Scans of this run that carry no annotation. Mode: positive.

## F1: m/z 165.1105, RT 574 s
s, > 50 % | 124.086
m, 10–50 % | 148.084; 165.112
w, ≤ 10 % | 84.046; 107.059; 122.082; 125.070; 126.060; 148.111

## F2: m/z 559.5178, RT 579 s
s, > 50 % | 559.518
m, 10–50 % | 87.038; 158.962; 216.926; 295.894
w, ≤ 10 % | 87.974; 90.975; 107.968; 126.985; 168.116; 169.032; 177.091; 195.098; 195.974; 209.029; 221.076; 226.949; 258.912; 294.018; 297.891; 309.898; 313.949; 326.894; 331.203; 343.216; 352.976; 368.957; 431.868; 438.104; 462.512; 509.936; 511.020; 512.401; 513.383; 557.319; 557.358

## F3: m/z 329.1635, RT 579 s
s, > 50 % | 90.975; 158.963; 207.127
m, 10–50 % | 104.006; 105.006; 107.061; 121.105; 122.983; 124.086; 137.058; 152.006; 162.997; 166.095; 183.065; 187.224; 191.031; 194.032; 197.085; 199.105; 209.080; 230.150; 236.019; 243.061; 253.115; 263.893; 274.187; 276.165; 287.101; 289.124; 291.051; 313.229; 327.097; 327.188; 327.272

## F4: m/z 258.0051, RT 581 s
s, > 50 % | 90.977
m, 10–50 % | 87.975; 104.008
w, ≤ 10 % | 80.948; 105.000; 122.019; 147.017; 148.010; 155.967; 172.098; 179.164; 182.087; 190.015; 191.017; 218.071; 219.003; 219.126; 229.142; 231.150; 239.130; 240.265; 256.271; 256.296

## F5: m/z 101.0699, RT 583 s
s, > 50 % | 101.070
w, ≤ 10 % | 83.082

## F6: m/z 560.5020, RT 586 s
s, > 50 % | 560.503
w, ≤ 10 % | 90.976; 139.077; 145.078; 158.962; 163.008; 181.081; 184.070; 195.011; 210.068; 221.967; 224.105; 226.073; 226.952; 264.269; 273.037; 317.223; 321.145; 358.040; 358.286; 390.189; 392.107; 398.931; 417.289; 429.192; 430.310; 451.805; 463.222; 473.957; 503.093; 515.317; 519.014; 540.395; 557.239; 557.693; 558.454

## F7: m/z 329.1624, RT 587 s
s, > 50 % | 329.161
m, 10–50 % | 90.974; 158.963; 255.130
w, ≤ 10 % | 105.005; 124.089; 138.064; 148.014; 158.916; 159.961; 161.016; 163.108; 165.115; 181.089; 187.107; 190.018; 190.976; 191.014; 195.966; 206.131; 207.117; 225.106; 253.092; 259.006; 263.088; 263.986; 301.064; 320.066; 327.180; 327.224

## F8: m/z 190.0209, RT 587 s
s, > 50 % | 104.007
m, 10–50 % | 87.976; 148.083; 149.080; 190.018
w, ≤ 10 % | 105.004; 107.063; 125.068; 131.065; 133.078; 147.020; 148.007; 150.128; 152.074; 172.082; 173.090; 175.102

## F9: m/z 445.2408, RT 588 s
s, > 50 % | 443.332; 445.242
m, 10–50 % | 243.940; 263.965; 399.237; 443.265
w, ≤ 10 % | 90.963; 90.973; 101.072; 104.008; 123.033; 152.963; 175.034; 183.062; 184.878; 190.009; 191.015; 195.964; 197.079; 199.198; 213.117; 223.089; 226.951; 240.089; 270.066; 310.051; 317.182; 327.253; 331.951; 364.973; 371.209; 389.305; 390.181; 397.266; 401.212; 427.972

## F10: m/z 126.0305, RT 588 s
s, > 50 % | 85.059; 110.088; 124.089
m, 10–50 % | 83.057; 84.045; 97.076; 98.071

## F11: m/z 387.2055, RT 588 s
s, > 50 % | 385.258
m, 10–50 % | 101.070; 123.080; 151.011; 152.008; 169.036; 191.019; 205.988; 211.988; 217.921; 233.114; 242.056; 253.133; 316.970; 317.197; 329.159; 331.149; 341.023; 350.219; 385.157; 385.199; 385.307

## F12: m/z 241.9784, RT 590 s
s, > 50 % | 107.964; 213.998
m, 10–50 % | 87.967; 122.084; 170.081; 173.102; 173.992; 184.077; 192.000; 195.974; 240.179

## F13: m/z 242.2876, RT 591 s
s, > 50 % | 242.286
m, 10–50 % | 90.975
w, ≤ 10 % | 85.092; 95.050; 105.001; 106.950; 107.966; 127.109; 133.066; 160.082; 173.991; 175.031; 176.028; 181.009; 188.124; 191.177; 193.960; 200.137; 201.095; 213.979; 233.905

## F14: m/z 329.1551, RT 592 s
s, > 50 % | 329.156
m, 10–50 % | 90.974; 148.013; 158.966; 166.104; 207.127; 232.841; 286.996; 327.138
w, ≤ 10 % | 87.040; 89.060; 91.979; 124.084; 135.007; 137.052; 137.105; 148.092; 149.058; 165.049; 165.115; 169.034; 179.066; 183.066; 189.113; 191.963; 201.052; 213.110; 213.985; 216.126; 240.233; 245.012; 255.120; 258.961; 284.971; 327.384

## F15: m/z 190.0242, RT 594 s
s, > 50 % | 104.008
m, 10–50 % | 87.977; 105.005; 111.094; 125.067; 147.008; 147.054
w, ≤ 10 % | 150.112; 159.087; 173.089; 174.134

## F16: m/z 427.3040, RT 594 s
s, > 50 % | 427.302
m, 10–50 % | 90.974; 226.953; 425.211
w, ≤ 10 % | 82.945; 89.057; 121.988; 144.104; 155.965; 157.012; 158.961; 162.912; 164.085; 181.084; 184.880; 190.014; 190.972; 232.874; 236.840; 293.013; 293.138; 302.162; 309.065; 319.173; 325.224; 330.127; 341.093; 341.199; 342.165; 360.214; 361.130; 363.011; 367.930; 371.165; 384.299; 416.171

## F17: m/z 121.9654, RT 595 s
s, > 50 % | 121.967; 122.096
m, 10–50 % | 120.973; 121.069; 122.071

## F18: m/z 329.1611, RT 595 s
s, > 50 % | 329.158
m, 10–50 % | 90.977; 158.973; 327.178
w, ≤ 10 % | 87.980; 105.004; 108.985; 121.065; 124.087; 149.065; 152.968; 162.911; 166.100; 181.085; 190.965; 191.018; 195.971; 197.081; 207.128; 227.038; 249.141; 255.129; 259.135; 263.053; 263.957; 281.022; 283.133; 283.173; 284.163; 288.099; 327.144

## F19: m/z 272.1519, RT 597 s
s, > 50 % | 230.140; 272.151
m, 10–50 % | 135.002; 136.085; 148.087; 190.107; 270.283; 270.322
w, ≤ 10 % | 85.100; 90.979; 136.007; 143.119; 149.071; 170.026; 173.107; 197.106; 230.226; 231.130; 233.157; 256.265; 270.247

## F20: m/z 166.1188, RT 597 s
s, > 50 % | 124.086
m, 10–50 % | 125.085
w, ≤ 10 % | 84.043; 148.084; 149.073

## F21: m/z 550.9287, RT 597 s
s, > 50 % | 106.870; 243.936; 298.350; 381.041; 549.295; 549.333; 549.368
m, 10–50 % | 76.874; 123.037; 147.018; 160.107; 162.994; 168.043; 187.016; 195.061; 195.965; 203.048; 216.993; 226.118; 229.141; 238.004; 251.028; 258.957; 260.965; 282.118; 298.311; 312.083; 315.121; 315.958; 340.008; 347.149; 363.296; 382.172; 382.928; 384.765; 408.202

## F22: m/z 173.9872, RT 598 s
s, > 50 % | 91.053; 107.946; 107.968; 161.092; 173.987
m, 10–50 % | 132.082

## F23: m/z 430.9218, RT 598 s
s, > 50 % | 226.952
m, 10–50 % | 90.976; 158.964; 162.996; 428.307; 429.287
w, ≤ 10 % | 87.975; 101.059; 116.991; 162.065; 172.003; 172.990; 184.891; 216.925; 221.115; 222.122; 234.031; 262.116; 296.165; 296.993; 346.047; 367.168; 385.141; 387.320; 428.269; 428.365; 429.000

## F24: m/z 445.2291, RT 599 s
s, > 50 % | 443.333
m, 10–50 % | 82.944; 90.978; 156.019; 158.964; 190.023; 195.969; 197.080; 213.976; 226.951; 234.021; 323.047; 331.954; 399.231; 443.223; 443.263; 443.295
w, ≤ 10 % | 81.069; 140.070; 149.057; 162.994; 184.881; 214.987; 242.925; 256.160; 263.961; 293.165; 299.268; 310.937; 319.146; 331.878; 345.239; 376.032; 381.163; 387.226; 428.398

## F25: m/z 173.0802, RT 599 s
s, > 50 % | 173.079
m, 10–50 % | 105.068
w, ≤ 10 % | 130.059; 132.070; 148.084

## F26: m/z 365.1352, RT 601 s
s, > 50 % | 158.964; 365.136
m, 10–50 % | 90.974; 226.949
w, ≤ 10 % | 101.071; 124.084; 125.057; 137.056; 168.036; 216.974; 226.914; 227.116; 236.019; 252.963; 276.175; 297.893; 298.975; 303.158; 309.130; 312.151; 347.141; 362.671; 363.106; 363.143; 363.175; 363.287

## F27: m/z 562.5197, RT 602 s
s, > 50 % | 559.383; 559.521
m, 10–50 % | 147.015; 158.965; 226.951; 310.947; 515.317; 560.372; 560.512
w, ≤ 10 % | 90.977; 97.061; 101.067; 114.062; 123.116; 140.028; 170.035; 175.041; 189.048; 190.024; 234.021; 235.182; 239.041; 249.987; 282.110; 307.149; 310.312; 315.139; 362.916; 371.233; 375.001; 468.878; 511.293; 511.978; 516.331; 537.352; 560.314

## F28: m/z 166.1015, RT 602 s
s, > 50 % | 124.086; 166.098
w, ≤ 10 % | 84.042; 125.072; 125.088; 148.089

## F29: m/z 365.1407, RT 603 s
s, > 50 % | 365.140
m, 10–50 % | 90.976; 158.962; 226.953
w, ≤ 10 % | 87.976; 124.087; 170.028; 171.081; 191.014; 192.017; 200.991; 209.079; 227.939; 229.074; 231.099; 253.919; 282.164; 298.005; 311.201; 319.284; 322.966; 323.220; 348.174; 363.179; 363.214

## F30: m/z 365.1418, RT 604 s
s, > 50 % | 90.976; 158.965; 365.136
m, 10–50 % | 163.001; 226.953; 363.178
w, ≤ 10 % | 87.041; 135.118; 165.095; 177.093; 183.911; 184.897; 195.969; 199.108; 202.053; 219.026; 228.026; 228.947; 230.990; 240.962; 252.878; 263.964; 263.988; 273.082; 299.931; 299.981; 305.170; 306.146; 363.144

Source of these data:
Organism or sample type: Homo sapiens
Mass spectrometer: impact
Preparation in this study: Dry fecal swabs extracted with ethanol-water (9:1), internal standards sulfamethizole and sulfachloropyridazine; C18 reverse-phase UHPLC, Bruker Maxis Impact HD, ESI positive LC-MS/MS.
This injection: method: C18 reverse phase, ESI positive, Maxis Impact HD; time: day 2; extract: ethanol-water (9:1); material: feces; clinical group: healthy
Study: Malawi Legume Study
Tags: Stool, metabolomics
